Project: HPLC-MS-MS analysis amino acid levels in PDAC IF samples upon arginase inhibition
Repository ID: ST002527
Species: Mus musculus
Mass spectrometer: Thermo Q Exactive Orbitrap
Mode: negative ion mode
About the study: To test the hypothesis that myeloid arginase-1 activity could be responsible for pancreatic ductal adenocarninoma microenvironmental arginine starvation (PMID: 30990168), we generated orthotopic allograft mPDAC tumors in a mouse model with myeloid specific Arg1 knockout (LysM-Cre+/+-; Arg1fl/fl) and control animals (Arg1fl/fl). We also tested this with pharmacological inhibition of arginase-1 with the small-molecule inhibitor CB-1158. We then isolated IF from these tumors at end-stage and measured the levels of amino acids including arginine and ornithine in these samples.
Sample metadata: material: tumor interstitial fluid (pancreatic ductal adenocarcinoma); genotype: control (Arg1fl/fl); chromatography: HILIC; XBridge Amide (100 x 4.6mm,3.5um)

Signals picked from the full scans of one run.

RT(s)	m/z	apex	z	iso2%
372	61.020	6.4e4	-	-
372	239.077	6.0e4	-	-
372	140.987	4.5e4	-	-
372	91.055	4.5e4	-	-
372	160.922	3.7e4	-	-
372	228.902	3.5e4	-	-
372	63.235	3.4e4	-	-
372	63.735	3.1e4	-	-
372	198.799	3.0e4	-	-
372	111.566	3.0e4	-	-
373	113.024	4.3e5	-	-
373	192.944	4.3e5	-	-
373	252.885	1.3e5	-	-
373	253.967	1.2e5	-	-
373	254.882	1.1e5	-	-
373	110.776	9.6e4	-	-
373	78.922	9.4e4	-	-
373	154.849	9.2e4	-	-
373	254.947	8.9e4	-	-
373	281.944	8.7e4	-	-
373	138.876	8.1e4	-	-
373	228.954	7.3e4	-	-
373	269.009	6.8e4	-	-
373	319.005	6.7e4	-	-
373	111.567	6.1e4	-	-
373	110.477	6.0e4	-	-
373	113.027	5.9e4	-	-
373	78.900	5.3e4	-	-
373	216.954	5.1e4	-	-
373	162.920	4.4e4	-	-
373	311.974	3.9e4	-	-
373	254.823	3.8e4	-	-
373	254.915	3.2e4	-	-
373	252.827	3.2e4	-	-
373	254.951	2.8e4	-	-
375	204.067	7.7e5	1	-
375	126.905	3.6e5	-	-
375	285.207	2.5e5	-	-
375	263.059	1.7e5	-	-
375	329.137	1.6e5	-	-
375	295.191	1.4e5	-	-
375	255.965	1.2e5	-	-
375	176.817	1.1e5	-	-
375	371.245	1.0e5	-	-
375	111.264	8.3e4	-	-
375	451.171	7.1e4	-	-
375	226.956	6.3e4	-	-
375	254.981	5.4e4	-	-
375	245.103	3.6e4	-	-
375	313.952	2.7e4	-	-
375	126.056	2.3e4	-	-
376	236.093	3.4e5	-	-
376	269.962	2.5e5	-	-
376	222.765	2.1e5	-	-
376	165.019	1.9e5	-	-
376	316.019	1.5e5	-	-
376	173.118	1.5e5	-	-
376	318.017	1.4e5	-	-
376	224.763	1.3e5	-	-
376	288.064	1.2e5	-	-
376	174.056	1.2e5	-	-
376	286.066	1.1e5	-	-
376	285.111	8.0e4	-	-
376	220.767	7.4e4	-	-
376	130.066	7.3e4	-	-
376	305.143	6.6e4	-	-
376	137.892	6.3e4	-	-
376	453.168	5.9e4	-	-
376	239.165	5.2e4	-	-
376	218.952	4.6e4	-	-
376	180.042	3.3e4	-	-
376	307.191	3.3e4	-	-
376	226.761	3.1e4	-	-
376	227.129	2.9e4	-	-
376	119.025	2.7e4	-	-
378	136.892	4.7e5	-	-
378	266.161	4.1e5	-	-
378	166.051	4.0e5	-	-
378	283.192	4.0e5	1	-
378	178.844	3.1e5	-	-
378	180.842	3.0e5	-	-
378	449.155	2.7e5	-	-
378	451.153	2.7e5	-	-
378	189.004	2.6e5	-	-
378	271.960	2.6e5	-	-
378	135.895	2.0e5	-	-
378	487.148	1.8e5	-	-
378	282.035	1.7e5	-	-
378	284.033	1.7e5	-	-
378	178.815	1.6e5	-	-
378	153.869	1.5e5	-	-
378	266.741	1.4e5	-	-
378	268.739	1.4e5	-	-
378	467.302	1.3e5	-	-
378	142.917	1.1e5	-	-
378	140.919	1.1e5	-	-
378	132.900	9.0e4	-	-
378	285.957	8.6e4	-	-
378	242.117	8.4e4	-	-
378	287.955	8.3e4	-	-
378	264.742	7.2e4	-	-
378	168.067	6.5e4	-	-
378	181.087	5.3e4	-	-
378	161.009	5.0e4	-	-
378	174.907	3.7e4	-	-
378	348.149	3.5e4	-	-
378	343.213	3.4e4	-	-
378	115.015	3.3e4	-	-
378	138.056	3.0e4	-	-
379	369.229	7.8e5	1	-
379	206.082	6.4e5	1	-
379	405.205	2.6e5	1	-
379	216.109	1.2e5	-	-
379	128.018	1.1e5	-	-
379	127.040	1.0e5	-	-
379	311.186	8.5e4	-	-
379	180.813	7.1e4	-	-
379	238.085	6.7e4	-	-
379	142.015	6.3e4	-	-
379	203.129	5.8e4	-	-
379	189.113	5.4e4	-	-
379	96.970	5.4e4	-	-
379	131.022	4.5e4	-	-
379	319.228	4.5e4	-	-
379	273.171	4.3e4	-	-
379	176.905	4.0e4	-	-
379	120.017	4.0e4	-	-
380	281.176	1.2e5	-	-
380	193.051	1.2e5	-	-
380	210.056	3.2e4	-	-
380	136.049	2.6e4	-	-
382	179.038	4.5e5	-	-
382	245.093	1.1e5	-	-
382	235.034	1.0e5	-	-
382	271.191	7.9e4	-	-
382	276.106	7.8e4	-	-
382	293.176	7.7e4	-	-
382	376.125	6.1e4	-	-
382	380.099	6.0e4	-	-
382	242.007	5.6e4	-	-
382	138.988	4.9e4	-	-
382	319.068	4.5e4	-	-
382	233.042	4.1e4	-	-
382	233.018	3.3e4	-	-
382	201.113	3.1e4	-	-
382	249.186	3.0e4	-	-
383	383.003	1.8e5	-	-
383	192.067	1.6e5	-	-
383	274.020	1.3e5	-	-
383	195.066	9.8e4	-	-
383	290.063	8.1e4	-	-
383	141.011	7.4e4	-	-
383	210.018	7.4e4	-	-
383	300.922	6.1e4	-	-
383	156.984	5.8e4	-	-
383	337.070	5.8e4	-	-
383	328.079	4.8e4	-	-
383	184.062	4.2e4	-	-
383	194.956	3.9e4	-	-
383	313.120	3.7e4	-	-
383	156.005	3.1e4	-	-
383	298.070	3.1e4	-	-
383	112.999	2.9e4	-	-
383	141.062	2.6e4	-	-
385	100.004	5.0e5	-	-
385	163.040	2.8e5	-	-
385	114.020	2.5e5	-	-
385	323.089	1.2e5	-	-
385	361.114	5.8e4	-	-
385	129.030	5.6e4	-	-
385	384.999	5.2e4	-	-
385	253.145	4.2e4	-	-
385	257.042	4.2e4	-	-
385	121.039	2.8e4	-	-
386	135.971	2.0e5	-	-
386	112.986	1.9e5	-	-
386	173.005	1.5e5	-	-
386	183.007	1.0e5	-	-
386	156.998	9.1e4	-	-
386	269.176	9.1e4	-	-
386	141.023	8.9e4	-	-
386	89.022	8.1e4	-	-
386	60.020	4.5e4	-	-
386	328.061	3.9e4	-	-
386	121.066	3.7e4	-	-
386	173.033	3.5e4	-	-
386	236.971	3.5e4	-	-
388	72.993	7.8e5	-	-
388	83.025	5.7e5	-	-
388	208.002	4.5e5	1	31
388	315.084	3.9e5	1	-
388	305.088	1.8e5	-	-
388	132.868	1.7e5	-	-
388	184.098	1.5e5	-	-
388	323.045	1.3e5	-	-
388	120.070	1.2e5	-	-
388	407.281	1.2e5	-	-
388	144.030	1.2e5	-	-
388	212.987	1.1e5	-	-
388	234.976	8.9e4	-	-
